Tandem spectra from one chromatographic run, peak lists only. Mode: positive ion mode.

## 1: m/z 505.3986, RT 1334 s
Ion m/z, RelativeIntensity
253.1028, 0.22
407.2778, 0.94
408.3017, 0.10
417.1293, 0.09
421.1373, 0.09
431.5047, 0.13
445.3972, 0.27
446.0856, 0.17
447.1115, 0.26
469.3608, 0.23
487.3365, 1.00
488.3836, 0.88
496.8154, 0.94
497.5362, 0.15

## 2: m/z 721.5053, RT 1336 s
Ion m/z, RelativeIntensity
97.1018, 0.07
184.0734, 0.17
256.0149, 0.07
269.2473, 1.00
270.2507, 0.50
271.2541, 0.12
281.0257, 0.05
282.1394, 0.05
316.3062, 0.04
442.2193, 0.04
526.5133, 0.04
560.5070, 0.05
606.4274, 0.05
681.3161, 0.04

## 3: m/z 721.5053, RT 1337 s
Ion m/z, RelativeIntensity
269.2404, 1.00
270.1684, 0.96
271.2510, 0.12
465.4025, 0.20
560.5247, 0.29
636.3882, 0.32
660.5386, 0.13
661.6992, 0.20
663.5371, 0.20
665.4818, 0.21
685.3432, 0.39
702.8239, 0.22
703.6837, 0.59
704.4476, 0.14

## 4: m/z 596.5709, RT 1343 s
Ion m/z, RelativeIntensity
281.2479, 0.30
311.3642, 0.32
312.3810, 0.18
337.4118, 0.42
338.3573, 0.19
367.3171, 0.20
466.7982, 0.20
467.4304, 0.50
523.3364, 1.00
536.4418, 0.19
538.5720, 0.44
577.6360, 0.34
578.4980, 0.54
579.4406, 0.81

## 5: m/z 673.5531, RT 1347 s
Ion m/z, RelativeIntensity
431.0469, 0.04
538.5850, 0.04
588.4017, 0.16
613.3591, 0.15
614.3777, 0.09
615.4619, 1.00
617.2433, 0.09
637.5505, 0.06
641.6920, 0.05
643.1772, 0.07
654.5891, 0.09
655.4794, 0.37
656.5158, 0.30
664.3783, 0.05

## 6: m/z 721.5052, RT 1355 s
Ion m/z, RelativeIntensity
184.0733, 1.00
208.1084, 0.54
222.2784, 0.23
297.0980, 0.30
301.9370, 0.26
382.1540, 0.22
444.5303, 0.22
578.6761, 0.23
667.4768, 0.36
669.6311, 0.27

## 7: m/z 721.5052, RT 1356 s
Ion m/z, RelativeIntensity
255.2807, 0.03
361.6600, 0.03
465.2773, 0.04
597.6917, 0.04
636.5216, 0.06
661.2303, 0.10
662.0605, 0.03
663.2917, 0.06
665.5304, 0.05
685.5514, 0.07
702.5932, 0.08
703.5850, 0.11
704.5368, 0.04
721.4979, 1.00

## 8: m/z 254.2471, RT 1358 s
Ion m/z, RelativeIntensity
154.1306, 0.13
155.1172, 0.17
168.1462, 0.43
194.1424, 0.25
195.1432, 1.00
196.1145, 0.14
197.0551, 0.14
198.0856, 0.26
210.0892, 0.07
218.1122, 0.30
219.2800, 0.12
230.8109, 0.07
236.2329, 0.84
237.2627, 0.81

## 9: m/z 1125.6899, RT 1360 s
Ion m/z, RelativeIntensity
544.1738, 0.03
756.3964, 0.04
771.6208, 0.03
797.5317, 0.02
809.4440, 0.03
841.3750, 0.15
843.4967, 0.05
899.5331, 0.31
955.5379, 0.80
1011.5225, 1.00
1012.6590, 0.03
1040.7959, 0.09
1062.8679, 0.06
1067.6182, 0.47

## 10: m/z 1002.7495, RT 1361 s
Ion m/z, RelativeIntensity
254.1807, 1.00
282.2269, 0.07
611.5745, 0.05
651.5356, 0.24
748.5140, 0.04
749.4838, 0.08
945.8281, 0.03
946.6408, 0.03
984.8492, 0.03

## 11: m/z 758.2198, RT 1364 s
Ion m/z, RelativeIntensity
147.0656, 0.24
149.0448, 0.43
207.0323, 0.12
221.0842, 0.46
225.0429, 0.19
281.0510, 1.00
299.0616, 0.43
326.9659, 0.12
341.0175, 0.69
344.9764, 0.09
355.0699, 0.39
359.0284, 0.33
415.0366, 0.49
429.0883, 0.15

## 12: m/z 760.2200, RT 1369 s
Ion m/z, RelativeIntensity
147.0655, 0.18
149.0447, 0.28
184.0734, 1.00
221.0842, 0.26
281.0512, 0.46
282.0516, 0.17
283.0484, 0.20
299.0623, 0.21
341.0174, 0.29
343.0157, 0.20
355.0704, 0.15
357.0691, 0.12
415.0364, 0.13
417.0346, 0.18

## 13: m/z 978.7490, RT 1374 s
Ion m/z, RelativeIntensity
120.9663, 0.35
254.2475, 1.00
374.2054, 0.27
375.2076, 0.14
376.2098, 0.06
603.5423, 0.09
604.5395, 0.23
605.5402, 0.17
625.5093, 0.09
626.5198, 0.26
627.5224, 0.23
652.6009, 0.13
776.5898, 0.11
978.7574, 0.14

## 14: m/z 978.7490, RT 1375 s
Ion m/z, RelativeIntensity
254.1417, 1.00
282.1864, 0.06
374.1491, 0.11
375.1632, 0.04
627.4644, 0.19
723.4578, 0.08
724.4421, 0.23
725.4537, 0.12
835.6965, 0.07
893.5665, 0.04
919.5433, 0.03
920.5723, 0.05
943.7519, 0.19
960.6170, 0.05

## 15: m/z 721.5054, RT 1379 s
Ion m/z, RelativeIntensity
108.8986, 0.36
183.9915, 0.38
194.2143, 0.43
209.0194, 0.39
220.8710, 0.41
238.0232, 0.46
283.8495, 0.40
472.4742, 0.36
510.3727, 0.36
640.3835, 0.40
656.3135, 0.42
667.4771, 1.00
691.5526, 0.44
714.8865, 0.39

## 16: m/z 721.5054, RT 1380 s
Ion m/z, RelativeIntensity
255.2975, 0.20
387.1978, 0.21
604.2122, 0.25
606.0376, 0.19
623.5719, 0.18
630.0892, 0.18
636.1951, 0.52
637.0494, 0.28
661.5508, 0.44
663.1786, 0.78
663.8409, 0.32
685.5696, 0.73
703.5874, 1.00
704.5366, 0.43

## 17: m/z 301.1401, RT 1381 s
Ion m/z, RelativeIntensity
171.0656, 0.01
211.2532, 0.01
219.0516, 0.01
242.1537, 0.02
245.1697, 0.04
255.1993, 0.01
283.2428, 0.04
284.2756, 0.01
292.2660, 0.01
301.1430, 1.00

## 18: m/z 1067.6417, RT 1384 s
Ion m/z, RelativeIntensity
103.0705, 0.03
192.1734, 0.03
262.7794, 0.03
270.8042, 0.03
372.0375, 0.03
541.7922, 0.03
637.2183, 0.03
787.3358, 0.14
829.4963, 0.03
840.5822, 0.03
843.3916, 0.81
899.4556, 0.92
955.5186, 1.00
1011.5769, 0.21

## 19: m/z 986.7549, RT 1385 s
Ion m/z, RelativeIntensity
254.2279, 1.00
254.8335, 0.03
282.2495, 0.12
374.1361, 0.02
635.5569, 0.10
731.3848, 0.03
732.5256, 0.09
733.5357, 0.12
986.7407, 0.05

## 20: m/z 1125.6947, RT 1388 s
Ion m/z, RelativeIntensity
444.2630, 0.04
453.3692, 0.03
493.3427, 0.03
637.6549, 0.03
789.3072, 0.03
796.6677, 0.05
797.5960, 0.04
1067.6885, 1.00
1089.9559, 0.04
1090.7402, 0.06
1093.8715, 0.03
1107.0398, 0.04
1108.0977, 0.13
1108.7982, 0.05

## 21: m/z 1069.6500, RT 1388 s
Ion m/z, RelativeIntensity
788.3359, 0.07
789.3386, 0.09
843.3959, 0.05
844.3959, 0.32
845.3994, 0.54
899.4541, 0.04
900.4594, 0.33
901.4619, 0.79
956.5215, 0.27
957.5249, 1.00
1012.5831, 0.03
1013.5862, 0.21

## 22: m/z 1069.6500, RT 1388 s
Ion m/z, RelativeIntensity
956.6290, 0.04
957.5871, 0.15
1012.8724, 0.20
1013.6351, 1.00

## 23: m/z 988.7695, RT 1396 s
Ion m/z, RelativeIntensity
120.9659, 0.18
254.2474, 1.00
255.2501, 0.05
282.2791, 0.55
374.2065, 0.17
375.2110, 0.09
376.2104, 0.04
614.5574, 0.04
635.5301, 0.05
636.5382, 0.07
733.5081, 0.06
734.5114, 0.12
970.6254, 0.16
971.6278, 0.09

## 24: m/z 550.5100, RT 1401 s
Ion m/z, RelativeIntensity
420.3625, 0.03
421.3122, 0.03
475.7281, 0.07
476.5103, 0.37
477.3824, 1.00
533.2299, 0.35

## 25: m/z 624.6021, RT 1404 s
Ion m/z, RelativeIntensity
147.0556, 0.26
182.2214, 0.26
309.2691, 0.27
313.3830, 0.50
314.2408, 1.00
340.3425, 0.25
383.4031, 0.38
384.3638, 0.37
564.3766, 0.49
566.7147, 0.35
568.1954, 0.56
588.4420, 0.85
596.6276, 0.38
606.4641, 0.69

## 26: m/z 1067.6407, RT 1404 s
Ion m/z, RelativeIntensity
843.3940, 0.04
899.4554, 0.21
955.5175, 1.00
1011.5798, 0.12

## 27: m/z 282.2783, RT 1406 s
Ion m/z, RelativeIntensity
135.0270, 0.04
137.0986, 0.03
142.0338, 0.04
156.1487, 0.02
163.0529, 0.02
164.9567, 0.04
170.1927, 0.05
207.1642, 0.02
208.1809, 0.03
222.1317, 0.03
226.2073, 0.06
247.2235, 0.64
264.2240, 0.12
265.2437, 1.00

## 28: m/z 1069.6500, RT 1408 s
Ion m/z, RelativeIntensity
845.3991, 0.03
900.4592, 0.08
901.4623, 0.20
956.5220, 0.27
957.5247, 1.00
1013.5869, 0.12

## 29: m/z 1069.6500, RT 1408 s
Ion m/z, RelativeIntensity
956.6028, 0.04
957.5562, 0.15
1013.0123, 0.28
1013.6428, 1.00
1014.4582, 0.03

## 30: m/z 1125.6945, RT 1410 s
Ion m/z, RelativeIntensity
673.5042, 0.10
674.5370, 0.10
771.4767, 0.13
772.4985, 0.27
781.6653, 0.37
925.6924, 0.10
1040.6711, 0.15
1065.8427, 0.19
1067.7665, 1.00
1075.7875, 0.19
1089.7905, 0.26
1090.7756, 0.23
1107.8883, 0.22
1108.6823, 0.11

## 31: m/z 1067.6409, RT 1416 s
Ion m/z, RelativeIntensity
843.3931, 0.05
899.4556, 0.22
955.5173, 1.00
1011.5798, 0.20
1067.6355, 0.07

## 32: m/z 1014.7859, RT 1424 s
Ion m/z, RelativeIntensity
282.2906, 1.00
310.3374, 0.33
374.1623, 0.11
375.2173, 0.05
402.1794, 0.05
635.6506, 0.06
705.5070, 0.04
731.5568, 0.09
732.5923, 0.18
733.5825, 0.18
759.6063, 0.24
760.6081, 0.59
761.6011, 0.17
1014.7957, 0.11

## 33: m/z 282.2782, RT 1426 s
Ion m/z, RelativeIntensity
142.1812, 0.01
149.1480, 0.02
153.1978, 0.01
163.2121, 0.01
177.2238, 0.02
184.2286, 0.01
198.2195, 0.03
222.1621, 0.02
226.1368, 0.03
247.2209, 0.32
247.8245, 0.01
264.1722, 0.06
265.2700, 0.49
282.2821, 1.00

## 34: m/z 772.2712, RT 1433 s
Ion m/z, RelativeIntensity
147.0656, 0.17
149.0448, 0.33
207.0324, 0.25
209.0116, 0.04
221.0842, 1.00
225.0429, 0.41
239.0948, 0.18
281.0510, 0.38
295.1028, 0.24
299.0617, 0.17
355.0698, 0.10
369.1219, 0.10
673.5165, 0.03
674.5203, 0.03

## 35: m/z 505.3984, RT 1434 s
Ion m/z, RelativeIntensity
198.0334, 0.07
252.9747, 0.15
317.6588, 0.06
353.2591, 0.06
407.2625, 0.13
445.4726, 0.12
447.2823, 0.12
449.3337, 0.06
459.5373, 0.06
463.1304, 0.09
469.3387, 0.05
487.4322, 1.00
488.2665, 0.89
497.1235, 0.58

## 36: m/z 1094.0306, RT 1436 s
Ion m/z, RelativeIntensity
117.9239, 0.08
119.8435, 0.10
228.0589, 0.08
284.0953, 0.08
320.8300, 0.10
333.0295, 0.08
359.8120, 0.08
489.7038, 0.10
603.3463, 0.10
631.9037, 0.08
767.4326, 0.10
1035.7549, 1.00

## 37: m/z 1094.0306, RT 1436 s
Ion m/z, RelativeIntensity
651.4998, 0.12
652.5453, 0.05
747.3907, 0.04
748.5009, 0.05
749.5526, 0.23
750.6119, 0.05
812.4711, 0.04
951.2732, 0.04
1034.0358, 0.07
1035.1547, 0.06
1035.7844, 1.00
1036.7321, 0.16
1074.9153, 0.12
1075.7843, 0.11

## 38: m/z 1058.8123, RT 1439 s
Ion m/z, RelativeIntensity
90.8712, 0.44
101.8706, 0.44
120.9660, 0.83
310.3090, 0.99
358.0733, 0.49
402.2361, 0.95
441.8080, 0.45
460.3981, 0.48
629.8879, 0.46
656.5696, 0.88
678.5547, 1.00
679.5596, 0.95
830.6652, 0.84
965.3251, 0.51

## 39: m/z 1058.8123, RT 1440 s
Ion m/z, RelativeIntensity
402.2343, 0.30
651.5894, 0.25
714.4528, 0.25
748.3773, 0.30
749.4956, 1.00
775.5377, 0.24
776.5586, 0.54
777.5529, 0.91
802.7929, 0.24
806.3683, 0.17
830.7166, 0.33
998.6827, 0.22
1000.7563, 0.45
1040.9214, 0.30

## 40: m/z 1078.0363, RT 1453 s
Ion m/z, RelativeIntensity
102.8616, 0.26
120.9657, 0.37
286.8008, 0.24
423.1711, 0.25
465.4879, 0.27
635.5424, 0.54
669.6633, 0.28
715.5198, 0.26
733.5092, 1.00
885.2996, 0.23
923.2853, 0.27
936.5817, 0.32
986.5194, 0.24
1035.9879, 0.23

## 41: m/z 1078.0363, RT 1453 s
Ion m/z, RelativeIntensity
466.5013, 0.09
561.5552, 0.03
635.5357, 0.36
686.7549, 0.08
731.6933, 0.04
732.5472, 0.28
733.5322, 1.00
734.5402, 0.12
774.7109, 0.06
794.6104, 0.09
1019.7805, 0.03
1030.8584, 0.07
1059.7693, 0.12
1060.7955, 0.21

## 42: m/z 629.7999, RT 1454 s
Ion m/z, RelativeIntensity
124.9720, 0.02
140.9670, 0.03
310.3102, 1.00
311.3157, 0.05
329.3272, 0.22

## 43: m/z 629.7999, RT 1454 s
Ion m/z, RelativeIntensity
310.3454, 1.00
311.2688, 0.07
329.3477, 0.19
377.2806, 0.04

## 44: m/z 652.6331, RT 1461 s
Ion m/z, RelativeIntensity
297.3545, 0.01
309.2425, 0.02
337.2897, 0.02
386.2485, 0.01
565.6337, 0.03
594.5842, 0.09
595.3566, 0.02
616.5482, 0.01
624.4304, 0.02
634.5710, 0.14
635.4425, 0.12
643.0731, 0.01
644.0701, 0.02
652.6266, 1.00

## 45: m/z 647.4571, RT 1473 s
Ion m/z, RelativeIntensity
147.1170, 0.01
189.1640, 0.01
291.1145, 0.01
347.1774, 0.05
348.1808, 0.01
385.2297, 0.02
403.2403, 0.01
441.2923, 0.15
442.2952, 0.04
479.2714, 0.01
591.3967, 0.04
592.3998, 0.01
647.4587, 1.00

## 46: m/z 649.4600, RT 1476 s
Ion m/z, RelativeIntensity
147.1169, 0.01
189.1640, 0.01
347.1772, 0.04
348.1805, 0.04
349.1833, 0.01
385.2297, 0.01
386.2327, 0.02
404.2432, 0.01
441.2922, 0.07
442.2951, 0.16
443.2987, 0.05
592.3998, 0.05
593.4031, 0.02
649.4659, 1.00

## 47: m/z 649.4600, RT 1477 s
Ion m/z, RelativeIntensity
347.3249, 0.04
348.2853, 0.04
385.3029, 0.07
386.3239, 0.09
441.3969, 0.49
442.3445, 1.00
443.3152, 0.12
591.6625, 0.07
592.4757, 0.38
593.4512, 0.07

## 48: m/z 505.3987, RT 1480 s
Ion m/z, RelativeIntensity
253.0223, 0.31
341.0422, 0.06
405.4812, 0.10
421.4245, 0.18
431.0399, 0.08
443.3636, 0.08
446.1425, 0.10
447.4317, 0.10
469.4805, 0.18
487.4533, 0.49
488.2994, 0.57
496.7775, 0.26
497.4012, 0.11
505.4058, 1.00

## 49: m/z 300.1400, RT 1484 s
Ion m/z, RelativeIntensity
128.0333, 0.02
159.1506, 0.01
184.0316, 0.02
187.9169, 0.01
189.2149, 0.02
212.1127, 0.01
230.2607, 0.02
240.1773, 0.05
242.9748, 0.01
245.1170, 0.04
256.9851, 0.05
263.9167, 0.03
283.3252, 0.17
300.1442, 1.00

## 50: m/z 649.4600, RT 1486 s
Ion m/z, RelativeIntensity
147.1169, 0.01
189.1639, 0.01
347.1771, 0.03
348.1802, 0.03
349.1834, 0.01
385.2294, 0.01
386.2321, 0.01
404.2425, 0.01
441.2916, 0.06
442.2947, 0.13
443.2984, 0.05
592.3993, 0.04
593.4026, 0.02
649.4655, 1.00

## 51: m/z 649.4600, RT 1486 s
Ion m/z, RelativeIntensity
347.2052, 0.05
348.1563, 0.05
385.2076, 0.06
386.3080, 0.11
387.1909, 0.05
441.3451, 0.37
442.3092, 1.00
443.2892, 0.53
591.3914, 0.05
592.4273, 0.29
593.4288, 0.32
631.5549, 0.07
632.4807, 0.03

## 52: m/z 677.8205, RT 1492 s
Ion m/z, RelativeIntensity
106.0460, 0.39
133.0857, 0.61
164.1525, 0.37
184.8970, 0.36
223.8961, 0.41
233.0809, 0.37
264.2689, 1.00
265.2725, 0.62
280.2614, 0.85
291.2304, 0.70
343.1332, 0.75
357.1491, 0.89
410.2173, 0.38
514.7411, 0.37

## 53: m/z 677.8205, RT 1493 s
Ion m/z, RelativeIntensity
341.3250, 0.24
342.2970, 0.02
535.1796, 0.02
617.5893, 0.05
618.5331, 0.03
619.4990, 0.07
620.4086, 0.03
621.2636, 0.04
641.4379, 0.04
642.7527, 0.50
647.6719, 0.03
659.6315, 0.38
661.2394, 1.00

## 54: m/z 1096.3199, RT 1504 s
Ion m/z, RelativeIntensity
488.7223, 0.10
757.4230, 0.10
786.6815, 0.11
868.5604, 0.13
1011.0494, 0.11
1036.1210, 0.25
1038.2717, 0.30
1048.2308, 0.11
1050.7195, 0.10
1059.7688, 0.12
1075.7705, 0.15
1077.2001, 0.41
1077.9099, 0.41
1078.7543, 1.00

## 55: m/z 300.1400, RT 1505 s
Ion m/z, RelativeIntensity
90.1167, 0.59
98.0956, 0.08
114.0610, 0.12
127.1413, 0.22
157.0226, 0.19
206.2184, 0.10
240.0852, 0.54
240.9434, 0.11
242.1766, 0.10
245.0419, 0.47
254.2568, 0.42
264.1466, 0.18
282.1926, 0.20
283.2533, 1.00

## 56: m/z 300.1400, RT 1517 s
Ion m/z, RelativeIntensity
95.0934, 0.17
97.0060, 0.11
106.1062, 0.14
167.9486, 0.08
199.1829, 0.15
215.8376, 0.06
240.2782, 0.25
240.9248, 0.07
242.2661, 0.20
245.1045, 0.17
258.0489, 0.15
266.2453, 0.06
282.2745, 0.94
283.2944, 1.00

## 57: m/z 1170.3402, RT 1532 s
Ion m/z, RelativeIntensity
318.8170, 0.50
448.4287, 0.54
458.8852, 0.45
467.9139, 0.45
602.4775, 0.49
836.7367, 0.46
898.4061, 0.54
1005.1423, 0.47
1037.5143, 0.60
1045.4685, 0.48
1113.7374, 0.77
1114.7394, 0.77
1118.8054, 0.53
1152.7859, 1.00

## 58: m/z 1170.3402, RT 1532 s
Ion m/z, RelativeIntensity
519.3185, 0.09
635.4956, 0.05
887.8816, 0.08
965.8591, 0.05
1057.8243, 0.13
1058.9117, 0.06
1106.9000, 0.06
1111.9310, 0.07
1113.7253, 1.00
1114.8611, 0.83
1131.9486, 0.05
1134.8033, 0.08
1151.7495, 0.22
1152.8350, 0.27

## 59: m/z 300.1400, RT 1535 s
Ion m/z, RelativeIntensity
137.1755, 0.05
138.1505, 0.16
161.8579, 0.11
167.8312, 0.18
179.0454, 0.10
200.2260, 0.19
225.1720, 0.09
241.1971, 0.04
242.1443, 0.11
243.2561, 0.09
245.0575, 0.08
276.0911, 0.06
282.3008, 0.76
283.2366, 1.00

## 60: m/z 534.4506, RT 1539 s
Ion m/z, RelativeIntensity
186.0174, 0.46
256.2772, 0.32
377.3980, 0.12
417.1988, 0.14
459.9008, 0.15
474.0841, 0.23
475.1594, 0.38
476.4135, 0.57
478.4669, 0.18
492.3923, 0.15
506.3194, 0.78
516.3778, 1.00
517.4186, 0.82
525.4402, 0.32

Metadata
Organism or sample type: Homo sapiens
Instrument: LTQ Velos ETD
Study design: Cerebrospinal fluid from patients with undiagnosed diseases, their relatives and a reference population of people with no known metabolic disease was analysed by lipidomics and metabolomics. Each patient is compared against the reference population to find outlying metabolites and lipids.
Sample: material: cerebrospinal fluid; clinical group: reference population, no known metabolic disease; method: LC-MS/MS lipidomics, positive mode
Title: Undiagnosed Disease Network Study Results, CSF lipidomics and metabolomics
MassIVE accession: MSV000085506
